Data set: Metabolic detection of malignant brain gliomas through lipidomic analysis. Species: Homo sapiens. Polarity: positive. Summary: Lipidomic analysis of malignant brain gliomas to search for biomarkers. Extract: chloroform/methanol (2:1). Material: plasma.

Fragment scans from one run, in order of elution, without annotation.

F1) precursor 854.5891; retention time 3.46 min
Mass	Int.
60.0815	3.2
71.0737	2.1
86.0970	24.8
104.1072	2.3
125.0000	12.3
184.0732	100.0
185.0769	4.4
671.4877	2.4
854.5935	11.5

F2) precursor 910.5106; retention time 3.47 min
Mass	Int.
86.0970	23.6
124.9999	11.3
184.0733	100.0
185.0770	4.9
655.4928	4.4
910.5021	17.8

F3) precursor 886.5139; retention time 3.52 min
Mass	Int.
86.0970	21.9
124.9999	12.1
184.0733	100.0
185.0770	4.7
629.4762	2.1
828.5399	2.3
886.5024	12.8

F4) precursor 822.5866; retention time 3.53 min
Mass	Int.
60.0815	2.9
86.0970	18.0
124.9999	9.7
184.0732	100.0
185.0768	4.8
219.1739	2.9
822.5862	13.9

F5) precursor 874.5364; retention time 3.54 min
Mass	Int.
86.0970	20.0
104.1074	3.1
125.0000	10.2
184.0733	100.0
185.0768	3.5
653.4731	2.6
874.5316	13.8

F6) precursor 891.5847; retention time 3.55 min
Mass	Int.
86.0970	21.4
88.1126	3.3
104.1074	2.6
125.0001	10.3
163.1121	3.9
184.0733	100.0
185.0770	8.1
203.1422	2.4
217.1576	2.9
219.1742	34.1
220.0965	2.4
220.1767	2.5
524.2755	2.6
709.5002	2.0
787.5011	6.6
788.5077	2.1

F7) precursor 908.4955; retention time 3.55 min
Mass	Int.
71.0737	2.7
86.0970	28.2
104.1071	3.0
125.0000	10.8
146.9817	4.4
184.0733	100.0
185.0766	3.9
653.4749	24.3
654.4808	7.7
689.4456	6.5
849.4141	6.0
850.5400	11.2
851.5402	2.5

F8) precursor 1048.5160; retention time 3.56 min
Mass	Int.
86.0970	22.0
98.9846	2.9
104.1073	2.0
125.0000	15.5
184.0733	100.0
185.0766	4.2
1012.5392	2.1
1048.5150	24.1

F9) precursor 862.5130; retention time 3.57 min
Mass	Int.
60.0816	3.2
86.0970	20.7
104.1074	2.3
124.9999	9.5
184.0733	100.0
185.0772	2.5
219.1742	4.2
679.4896	7.2
803.4780	2.3
862.5209	15.4

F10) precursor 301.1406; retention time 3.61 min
Mass	Int.
59.0611	1.8
88.1126	1.4
89.0602	1.6
102.0918	1.8
106.0655	4.6
164.9202	2.9
301.1411	100.0

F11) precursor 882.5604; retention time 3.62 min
Mass	Int.
86.0969	18.2
104.1075	3.7
124.9998	8.9
184.0732	100.0
185.0769	5.8
882.5666	16.1

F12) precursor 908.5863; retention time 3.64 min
Mass	Int.
71.0737	2.1
86.0970	23.1
104.1075	2.4
125.0001	9.6
184.0734	100.0
185.0769	3.7
653.4743	8.9
654.4777	2.4
849.4166	2.3
850.5346	13.0
851.5357	5.5

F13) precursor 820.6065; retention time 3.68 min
Mass	Int.
60.0816	4.2
86.0970	21.0
104.1075	3.2
125.0000	11.2
184.0733	100.0
185.0768	6.5
186.0777	2.6
198.0891	3.6
802.5956	4.0

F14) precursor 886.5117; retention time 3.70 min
Mass	Int.
86.0970	19.0
104.1073	2.2
125.0000	10.3
184.0732	100.0
185.0768	3.6
627.4792	2.2
886.5056	14.7

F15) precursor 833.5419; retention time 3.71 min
Mass	Int.
60.0817	2.8
86.0969	21.4
124.9998	9.7
163.1115	10.8
184.0732	100.0
185.0767	6.4
203.1427	5.3
217.1582	5.1
219.1741	95.9
220.0965	7.4
220.1775	8.5
260.1651	4.0
306.1088	2.9
524.2744	5.2
833.5444	3.1

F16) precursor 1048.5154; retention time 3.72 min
Mass	Int.
86.0970	23.7
98.9846	2.6
104.1073	2.1
125.0000	14.2
184.0733	100.0
185.0775	4.9
1048.5143	22.3

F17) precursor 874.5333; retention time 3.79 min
Mass	Int.
86.0970	21.5
104.1073	4.1
125.0000	9.9
184.0733	100.0
185.0770	4.5
198.0896	2.2
654.4881	2.4
816.5777	2.4
874.5302	12.1

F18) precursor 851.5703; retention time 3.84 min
Mass	Int.
60.0815	4.3
86.0970	22.1
104.1074	3.7
124.9999	10.4
184.0733	100.0
185.0771	3.8
851.5620	11.9

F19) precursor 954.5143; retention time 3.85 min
Mass	Int.
71.0735	2.3
86.0970	21.9
104.1074	2.2
124.9999	13.5
184.0733	100.0
185.0771	2.6
954.5142	20.4

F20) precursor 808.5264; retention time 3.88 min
Mass	Int.
60.0815	3.7
86.0970	18.2
125.0000	10.8
184.0733	100.0
185.0769	13.0
186.0777	2.6
757.5562	4.8
758.5632	2.0
775.5721	2.5
789.5859	2.9
808.5170	3.8

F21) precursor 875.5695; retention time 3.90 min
Mass	Int.
86.0970	22.7
104.1074	3.5
125.0000	11.3
184.0733	100.0
185.0766	4.5
875.5577	9.8

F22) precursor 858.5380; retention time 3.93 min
Mass	Int.
60.0816	4.1
71.0735	2.3
86.0970	22.8
104.1073	2.1
124.9999	10.2
146.9818	2.6
184.0732	100.0
185.0768	4.0
637.4802	2.9
638.4819	2.5
858.5325	10.8

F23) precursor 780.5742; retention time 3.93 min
Mass	Int.
59.0612	4.3
60.0816	2.2
86.0970	17.2
125.0000	9.4
184.0733	100.0
185.0769	3.3
780.5752	15.5

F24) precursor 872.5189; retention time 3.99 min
Mass	Int.
71.0736	4.0
86.0970	35.9
124.9999	10.5
146.9816	3.9
184.0733	100.0
185.0769	6.3
653.4745	27.6
654.4769	8.3
689.4490	8.1
690.4524	2.5
813.4404	11.5
814.4398	2.5
872.5106	26.2

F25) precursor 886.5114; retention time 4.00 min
Mass	Int.
86.0970	19.9
104.1073	2.4
124.9999	11.3
184.0733	100.0
185.0766	4.9
828.5388	2.8
886.5029	10.7

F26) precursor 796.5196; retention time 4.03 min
Mass	Int.
60.0816	4.2
86.0970	19.2
104.1073	3.4
124.9999	9.9
184.0733	100.0
185.0764	3.7

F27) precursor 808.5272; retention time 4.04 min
Mass	Int.
60.0816	3.4
86.0970	18.6
124.9999	8.8
184.0732	100.0
185.0768	5.3
808.5198	10.6

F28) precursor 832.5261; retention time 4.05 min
Mass	Int.
60.0816	4.0
86.0970	18.5
125.0000	10.2
184.0733	100.0
185.0767	3.0
832.5157	10.0

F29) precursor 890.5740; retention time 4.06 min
Mass	Int.
86.0970	17.5
124.9999	9.2
184.0733	100.0
185.0768	5.6
832.5173	4.2

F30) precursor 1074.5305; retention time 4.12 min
Mass	Int.
86.0970	24.5
98.9844	2.5
104.1072	2.1
124.9999	14.0
184.0733	100.0
185.0769	5.5
198.0889	5.2
1006.5327	2.3
1036.5458	2.2
1037.5546	2.3
1038.5487	5.1
1039.5607	2.3
1074.5334	18.5

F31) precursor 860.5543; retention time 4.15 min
Mass	Int.
60.0815	3.7
86.0970	20.5
125.0000	10.5
184.0732	100.0
185.0768	4.4
860.5576	9.9

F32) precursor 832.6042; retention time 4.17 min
Mass	Int.
60.0816	4.5
86.0970	20.8
104.1073	2.1
124.9999	10.9
184.0733	100.0
185.0769	3.9
832.5934	3.5

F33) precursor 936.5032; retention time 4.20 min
Mass	Int.
86.0970	23.0
124.9999	11.2
184.0733	100.0
185.0767	5.0
878.5242	3.4
936.4973	14.5

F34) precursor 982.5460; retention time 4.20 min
Mass	Int.
71.0737	2.6
86.0970	20.4
104.1072	2.0
125.0000	11.8
184.0732	100.0
185.0766	3.3
198.0886	2.9
982.5470	16.6

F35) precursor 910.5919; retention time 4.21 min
Mass	Int.
86.0969	21.1
125.0000	10.6
184.0733	100.0
185.0771	3.8
852.5486	3.6
910.6000	10.1

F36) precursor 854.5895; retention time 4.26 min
Mass	Int.
60.0815	3.1
86.0970	22.7
124.9999	9.4
146.9822	2.0
184.0733	100.0
185.0769	4.4
670.5104	5.4
671.5204	8.6
795.5171	2.4
796.5452	4.7
854.5895	14.9

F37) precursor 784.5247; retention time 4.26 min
Mass	Int.
60.0816	3.3
86.0970	17.2
124.9999	9.3
184.0732	100.0
185.0767	3.2
784.5250	12.9

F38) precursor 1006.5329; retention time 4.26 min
Mass	Int.
86.0970	20.8
125.0000	12.3
184.0733	100.0
185.0768	4.7
970.5628	4.0
1006.5371	18.5

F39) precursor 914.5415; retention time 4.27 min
Mass	Int.
86.0970	22.5
104.1075	2.4
124.9999	11.6
184.0733	100.0
185.0767	6.3
914.5383	11.9

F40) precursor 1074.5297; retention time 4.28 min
Mass	Int.
86.0970	24.1
98.9847	3.1
104.1074	2.2
125.0000	14.3
184.0733	100.0
185.0767	6.5
198.0888	3.4
1038.5493	4.3
1074.5336	16.6

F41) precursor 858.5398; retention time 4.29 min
Mass	Int.
60.0816	3.8
86.0970	22.4
124.9999	10.3
184.0733	100.0
185.0767	5.5
639.4946	3.2
858.5316	10.2

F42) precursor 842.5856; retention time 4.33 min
Mass	Int.
60.0816	4.3
86.0970	27.3
104.1074	4.8
125.0000	11.2
146.9817	2.5
184.0733	100.0
185.0766	6.0
659.5213	24.1
660.5264	5.3
783.5155	7.1
784.5233	3.3
842.5859	22.0

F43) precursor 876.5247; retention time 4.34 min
Mass	Int.
86.0970	19.0
125.0000	10.2
184.0733	100.0
185.0768	4.2
693.5045	3.0
876.5296	13.9

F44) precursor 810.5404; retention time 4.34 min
Mass	Int.
60.0816	3.7
86.0970	17.8
124.9999	10.0
184.0733	100.0
185.0771	5.2
186.0777	2.2
810.5384	11.2

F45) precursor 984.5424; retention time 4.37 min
Mass	Int.
71.0736	2.1
86.0970	21.7
98.9846	2.2
125.0000	12.9
184.0732	100.0
185.0767	6.0
198.0890	2.8
984.5474	15.2

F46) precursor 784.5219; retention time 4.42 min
Mass	Int.
60.0816	3.5
86.0970	16.8
125.0000	9.7
184.0732	100.0
185.0769	3.1
784.5250	13.6

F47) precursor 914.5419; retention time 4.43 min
Mass	Int.
71.0736	2.3
86.0970	20.7
104.1075	2.0
124.9999	11.6
184.0733	100.0
185.0768	4.0
914.5404	15.1

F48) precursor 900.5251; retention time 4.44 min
Mass	Int.
71.0736	3.0
86.0970	27.4
125.0000	11.9
146.9817	3.7
184.0733	100.0
185.0771	4.9
613.4806	5.6
614.4852	2.3
681.5062	9.4
682.5098	3.2
832.5217	5.7
833.5255	2.1
841.4606	2.3
900.5302	17.3

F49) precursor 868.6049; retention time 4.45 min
Mass	Int.
86.0970	16.0
125.0000	8.8
184.0732	100.0
185.0769	4.1
810.5404	13.9
811.5437	4.2

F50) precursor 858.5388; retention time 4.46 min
Mass	Int.
60.0815	3.6
86.0970	19.8
125.0000	10.2
184.0732	100.0
185.0769	3.9
858.5328	8.7

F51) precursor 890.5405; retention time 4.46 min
Mass	Int.
86.0970	20.2
125.0000	10.5
184.0733	100.0
185.0768	3.9
890.5458	12.1

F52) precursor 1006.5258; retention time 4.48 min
Mass	Int.
71.0736	3.6
86.0970	29.9
98.9846	2.4
104.1073	2.2
124.9999	14.6
146.9818	6.3
184.0733	100.0
185.0769	4.9
699.5149	2.4
713.5328	15.5
714.5350	9.0
947.4517	4.8
970.5618	3.8
1006.5320	34.8

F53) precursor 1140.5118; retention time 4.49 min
Mass	Int.
86.0970	24.8
98.9846	4.4
104.1073	2.0
125.0000	15.5
184.0733	100.0
185.0769	5.5
198.0889	3.4
1104.5240	2.6
1140.5149	22.0

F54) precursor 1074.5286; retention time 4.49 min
Mass	Int.
86.0970	25.6
98.9846	3.6
104.1075	2.1
125.0000	15.9
184.0733	100.0
185.0771	4.9
198.0891	3.0
1038.5560	5.2
1074.5388	15.6

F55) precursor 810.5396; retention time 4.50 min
Mass	Int.
60.0816	3.0
86.0970	14.6
125.0000	9.0
184.0733	100.0
185.0768	3.1
810.5399	16.5

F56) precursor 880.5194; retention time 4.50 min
Mass	Int.
86.0970	23.4
104.1074	2.3
125.0000	10.3
146.9818	3.7
184.0733	100.0
185.0768	7.2
661.4796	7.9
821.4454	2.8

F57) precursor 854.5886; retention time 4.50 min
Mass	Int.
60.0816	4.0
71.0736	2.1
86.0970	22.7
104.1075	2.4
125.0000	10.4
184.0733	100.0
185.0773	3.7
671.5229	10.4
672.5293	2.8
795.5163	3.5
796.5510	2.6
854.5805	17.6

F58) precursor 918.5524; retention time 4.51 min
Mass	Int.
86.0970	19.9
125.0000	11.5
184.0733	100.0
185.0770	7.4
860.5485	4.9
918.5530	6.4

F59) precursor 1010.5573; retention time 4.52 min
Mass	Int.
71.0736	2.7
86.0970	22.7
98.9846	2.3
125.0000	14.3
184.0733	100.0
185.0769	6.4
974.5466	2.4
1010.5515	11.3

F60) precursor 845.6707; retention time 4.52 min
Mass	Int.
60.0816	3.8
86.0970	18.8
125.0000	10.2
184.0732	100.0
185.0768	6.7

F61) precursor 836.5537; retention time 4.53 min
Mass	Int.
60.0816	4.0
86.0970	20.2
124.9999	11.0
184.0733	100.0
185.0769	5.1
836.5497	10.2

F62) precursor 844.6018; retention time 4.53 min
Mass	Int.
60.0816	3.7
86.0970	18.5
104.1074	2.6
124.9999	10.2
184.0732	100.0
185.0767	3.5
844.6136	8.9

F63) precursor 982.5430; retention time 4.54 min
Mass	Int.
71.0737	2.1
86.0970	20.5
98.9846	2.3
125.0000	12.7
184.0733	100.0
185.0770	3.5
982.5479	21.8

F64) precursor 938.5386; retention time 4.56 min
Mass	Int.
71.0737	2.4
86.0970	24.5
104.1073	2.6
125.0000	12.2
146.9818	2.2
184.0733	100.0
185.0769	5.1
683.5211	5.7
870.5338	2.5
880.5718	4.7
902.5690	6.2
938.5305	11.1

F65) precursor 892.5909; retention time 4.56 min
Mass	Int.
86.0970	17.2
125.0000	9.6
184.0732	100.0
185.0767	3.6
834.5401	18.8
835.5426	6.7

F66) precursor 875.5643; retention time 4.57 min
Mass	Int.
71.0737	2.6
86.0970	25.5
104.1075	3.8
125.0000	9.6
146.9818	2.2
184.0733	100.0
185.0771	4.4
656.5228	4.3
693.5073	4.4
875.5696	8.7

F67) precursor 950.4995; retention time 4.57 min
Mass	Int.
86.0970	23.5
125.0000	14.5
184.0733	100.0
185.0771	5.5
198.0889	3.0
914.5315	3.7
950.5048	20.0

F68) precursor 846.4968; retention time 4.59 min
Mass	Int.
60.0816	3.9
86.0970	21.1
87.1000	2.1
104.1074	2.4
124.9999	10.4
184.0732	100.0
185.0768	9.2
846.5090	3.4

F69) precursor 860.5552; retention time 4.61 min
Mass	Int.
60.0816	3.7
86.0970	20.2
125.0000	10.3
184.0733	100.0
185.0769	5.9
639.4914	2.3
860.5449	12.6

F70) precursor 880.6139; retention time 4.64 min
Mass	Int.
86.0970	21.2
104.1075	2.4
125.0000	11.1
184.0733	100.0
185.0769	5.5
661.4800	3.5
822.5644	7.4
823.5671	3.1

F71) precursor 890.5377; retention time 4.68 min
Mass	Int.
86.0970	19.5
125.0000	9.9
184.0733	100.0
185.0769	3.8
890.5462	14.9

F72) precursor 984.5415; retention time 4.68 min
Mass	Int.
71.0737	2.4
86.0970	21.9
98.9846	2.1
125.0000	13.9
184.0733	100.0
185.0769	6.2
984.5466	17.4

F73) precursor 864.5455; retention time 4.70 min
Mass	Int.
60.0816	3.5
86.0970	20.1
104.1074	2.7
125.0000	10.4
184.0733	100.0
185.0769	8.1

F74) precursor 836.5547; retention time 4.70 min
Mass	Int.
60.0816	3.2
86.0970	19.6
125.0001	10.7
184.0734	100.0
185.0768	5.3
836.5539	10.1
